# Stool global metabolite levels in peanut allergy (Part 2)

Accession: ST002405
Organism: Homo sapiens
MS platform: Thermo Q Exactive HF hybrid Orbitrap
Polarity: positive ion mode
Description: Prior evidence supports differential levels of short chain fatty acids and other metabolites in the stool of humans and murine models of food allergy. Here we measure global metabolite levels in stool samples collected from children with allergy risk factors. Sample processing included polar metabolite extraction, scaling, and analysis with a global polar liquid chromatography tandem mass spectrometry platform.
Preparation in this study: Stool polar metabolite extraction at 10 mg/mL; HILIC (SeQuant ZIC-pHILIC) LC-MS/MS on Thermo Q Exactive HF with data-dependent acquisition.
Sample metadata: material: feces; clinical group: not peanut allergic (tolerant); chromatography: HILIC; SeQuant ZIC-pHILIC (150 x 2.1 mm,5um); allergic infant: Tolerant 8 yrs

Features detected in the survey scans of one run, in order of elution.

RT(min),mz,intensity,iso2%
11.81,361.1696,2.3e5,-
11.81,256.1190,1.9e5,-
11.81,172.0972,1.8e5,-
11.81,271.1387,1.6e5,-
11.81,280.1031,1.4e5,-
11.81,288.1178,1.1e5,-
11.83,148.0288,5.0e5,-
11.83,300.3427,3.6e5,-
11.83,257.1483,3.3e5,-
11.83,361.1734,2.2e5,-
11.83,192.0247,2.2e5,-
11.83,256.1167,2.0e5,-
11.83,180.1226,1.6e5,-
11.83,242.1851,1.6e5,-
11.83,166.1078,1.4e5,-
11.83,256.0805,1.4e5,-
11.83,198.0372,1.3e5,-
11.83,160.1335,1.2e5,-
11.83,97.9920,1.2e5,-
11.83,200.0554,9.9e4,-
11.83,205.1178,9.9e4,-
11.86,299.1611,6.6e5,-
11.86,299.1587,5.6e5,-
11.86,158.0454,3.2e5,-
11.86,222.1326,2.7e5,-
11.86,166.0712,1.9e5,-
11.86,271.1412,1.4e5,-
11.86,203.1396,1.4e5,-
11.86,274.1019,1.3e5,-
11.86,360.1481,1.2e5,-
11.86,101.0784,1.2e5,-
11.86,314.1800,1.1e5,-
11.86,363.0911,1.1e5,-
11.86,300.1620,1.0e5,-
11.89,435.1897,4.4e5,-
11.89,87.0447,3.6e5,-
11.89,86.0606,3.4e5,-
11.89,222.1344,3.2e5,-
11.89,358.1359,2.6e5,-
11.89,118.0393,2.4e5,-
11.89,118.0996,2.2e5,-
11.89,118.1024,1.8e5,-
11.89,117.7832,1.6e5,-
11.89,142.0860,1.6e5,-
11.89,120.1023,1.4e5,-
11.89,159.1492,1.3e5,-
11.89,142.0501,1.3e5,-
11.89,82.0658,1.3e5,-
11.89,196.0812,1.3e5,-
11.89,164.0921,1.2e5,-
11.89,298.1749,1.2e5,-
11.91,358.1323,3.5e5,-
11.91,258.1547,2.9e5,-
11.91,258.1571,2.8e5,-
11.91,212.0544,2.6e5,-
11.91,118.1328,2.6e5,-
11.91,101.0415,2.2e5,-
11.91,118.0731,2.1e5,-
11.91,118.0703,2.0e5,-
11.91,100.0579,1.6e5,-
11.91,118.0685,1.4e5,-
11.91,118.3913,1.3e5,-
11.91,114.0553,1.1e5,-
11.91,274.1041,1.0e5,-
11.94,117.7821,2.9e5,-
11.94,118.3923,2.5e5,-
11.94,117.8059,1.5e5,-
11.94,282.0989,1.5e5,-
11.94,354.2830,1.4e5,-
11.96,212.0562,3.8e5,-
11.96,180.1238,2.2e5,-
11.96,242.1873,1.3e5,-
11.96,311.1598,1.1e5,-
11.96,189.1595,1.1e5,-
11.98,329.1719,6.2e5,-
11.98,83.0497,2.4e5,-
11.98,342.2040,1.5e5,-
11.98,135.0483,1.3e5,-
11.98,231.1264,1.2e5,-
12.00,320.1435,2.1e5,-
12.00,189.1240,2.1e5,-
12.00,282.1019,1.6e5,-
12.00,219.1348,1.6e5,-
12.00,144.0660,1.4e5,-
12.02,166.0714,4.8e5,-
12.02,329.1753,3.8e5,-
12.02,118.0738,3.3e5,-
12.02,142.0867,2.5e5,-
12.02,88.0399,2.2e5,-
12.02,496.3027,1.7e5,-
12.02,118.1009,1.7e5,-
12.02,189.1601,1.7e5,-
12.02,219.1334,1.5e5,-
12.02,284.0971,1.2e5,-
12.02,118.3683,1.2e5,-
12.04,171.1497,1.8e5,-
12.04,139.0556,1.6e5,-
12.04,146.9808,1.4e5,-
12.04,152.1284,1.2e5,-
12.04,333.1864,1.1e5,-
12.06,244.2009,1.5e5,-
12.06,342.2006,1.4e5,-
12.06,320.1469,1.3e5,-
12.06,304.1851,1.2e5,-
12.08,79.0438,2.4e5,-
12.08,212.1749,1.5e5,-
12.08,360.1518,1.1e5,-
12.08,241.0806,1.0e5,-
12.10,187.1809,6.8e5,-
12.10,130.0867,3.8e5,-
12.10,260.1229,2.0e5,-
12.10,150.0766,1.9e5,-
12.10,212.1763,1.9e5,-
12.10,266.1246,1.9e5,-
12.10,266.0856,1.8e5,-
12.10,304.1881,1.6e5,-
12.10,381.1884,1.2e5,-
12.13,136.0972,5.4e5,-
12.13,260.1252,2.1e5,-
12.15,266.0881,1.8e5,-
12.15,175.1086,1.6e5,-
12.15,231.1826,1.1e5,-
12.15,147.0769,1.1e5,-
12.15,188.0562,1.0e5,-
12.17,130.0504,3.1e5,-
12.17,159.1132,1.9e5,-
12.17,230.1241,1.9e5,-
12.17,149.0644,1.8e5,-
12.17,152.1286,1.3e5,-
12.17,255.0613,1.2e5,-
12.17,160.1338,1.2e5,-
12.17,190.0714,1.0e5,-
12.22,118.1104,2.5e5,-
12.22,219.0985,2.3e5,-
12.22,268.0827,1.7e5,-
12.22,214.0909,1.5e5,-
12.24,123.0408,5.5e5,-
12.24,219.0970,2.2e5,-
12.24,292.1233,2.0e5,-
12.24,208.1185,1.6e5,-
12.24,263.1250,1.5e5,-
12.24,165.0553,1.1e5,-
12.24,275.1613,1.0e5,-
12.26,276.1654,3.7e5,-
12.26,276.1677,3.6e5,-
12.26,176.0606,2.8e5,-
12.26,268.0802,2.0e5,-
12.26,224.1138,1.3e5,-
12.26,381.1843,1.2e5,-
12.28,165.0885,1.8e5,-
12.28,263.1227,1.4e5,-
12.28,275.1589,1.3e5,-
12.28,354.2008,1.2e5,-
12.31,144.9825,5.3e5,-
12.31,150.1129,3.0e5,-
12.31,142.1231,1.9e5,-
12.31,133.0976,1.3e5,-
12.31,373.1826,1.2e5,-
12.31,146.0817,1.1e5,-
12.31,354.2040,1.0e5,-
12.33,177.1005,5.0e5,-
12.33,180.0447,1.0e5,-
12.35,176.0607,3.2e5,-
12.35,178.0897,1.8e5,-
12.35,275.1334,1.0e5,-
12.40,152.1287,1.8e5,-
12.40,176.0593,1.1e5,-
12.42,247.1584,1.1e5,-
12.46,132.1024,2.8e5,-
12.46,285.1457,1.4e5,-
12.46,204.0976,1.0e5,-
12.48,102.1284,1.9e5,-
12.50,169.0975,5.1e5,-
12.52,190.1078,3.9e5,-
12.52,185.0562,3.3e5,-
12.52,204.0984,1.8e5,-
12.52,190.0114,1.7e5,-
12.52,170.1292,1.3e5,-
12.52,140.0381,1.1e5,-
12.54,255.1346,3.9e5,-
12.54,285.1430,1.7e5,-
12.54,233.1142,1.4e5,-
12.57,238.1289,1.4e5,-
12.59,253.1307,1.0e5,-
12.61,114.1031,1.7e5,-
12.63,127.5704,1.6e5,-
12.66,319.1596,1.2e5,-
12.66,253.1283,9.9e4,-
12.68,98.0607,4.5e5,-
12.68,209.1402,4.2e5,-
12.68,293.1715,3.9e5,-
12.68,162.0765,2.5e5,-
12.68,180.0449,1.2e5,-
12.70,293.1695,3.2e5,-
12.70,148.0721,1.4e5,-
12.70,319.1628,1.3e5,-
12.70,102.0556,1.2e5,-
12.70,160.1338,1.1e5,-
12.74,303.1789,1.4e5,-
12.74,194.0851,1.1e5,-
